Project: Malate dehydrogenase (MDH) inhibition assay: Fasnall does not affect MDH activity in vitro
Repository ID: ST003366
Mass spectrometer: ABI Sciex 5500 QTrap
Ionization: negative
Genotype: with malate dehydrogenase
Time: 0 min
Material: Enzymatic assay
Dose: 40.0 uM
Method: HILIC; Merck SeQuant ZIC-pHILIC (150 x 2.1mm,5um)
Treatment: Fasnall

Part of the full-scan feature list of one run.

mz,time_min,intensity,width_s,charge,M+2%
120.012,6.23,4.7e4,4,-,-
102.056,6.27,5.0e3,11,-,-
78.960,6.27,8.4e2,6,-,-
88.040,6.28,6.0e3,6,-,-
88.040,6.34,5.6e3,13,-,-
88.040,6.45,7.2e3,8,-,-
79.957,6.49,2.6e3,6,-,-
88.040,6.53,4.5e3,8,-,-
272.900,6.60,5.7e3,11,-,-
87.009,6.64,2.5e3,21,-,-
88.040,6.69,5.5e3,4,-,-
120.012,6.72,1.4e6,6,-,-
120.012,6.78,1.7e6,8,-,-
128.035,6.78,1.6e3,7,-,-
88.040,6.85,7.1e3,6,-,-
102.056,6.90,5.6e3,28,-,-
73.033,6.91,1.6e4,50,-,-
78.960,7.03,1.8e2,12,-,-
79.957,7.07,1.0e3,7,-,-
408.011,7.16,1.3e2,13,-,-
272.900,7.18,7.0e2,7,-,-
99.009,7.26,5.0e3,29,-,-
78.960,7.35,9.4e1,12,-,-
408.011,7.51,6.3e1,14,-,-
71.014,7.55,1.4e4,13,-,-
115.004,7.56,1.5e5,11,-,-
71.014,7.56,5.4e4,11,-,-
408.011,7.79,1.3e2,9,-,-
88.040,7.97,3.2e4,20,-,-
87.009,7.99,2.4e5,23,-,-
408.011,8.40,1.3e2,14,-,-
71.014,8.57,6.6e3,5,-,-
173.009,11.22,2.6e3,126,-,-
111.009,11.24,9.6e3,102,-,-
156.078,11.78,4.3e1,6,-,-
156.078,12.06,7.1e1,11,-,-
156.078,12.44,6.5e1,8,-,-
156.078,12.95,2.2e2,13,-,-
131.083,13.01,1.8e3,27,-,-
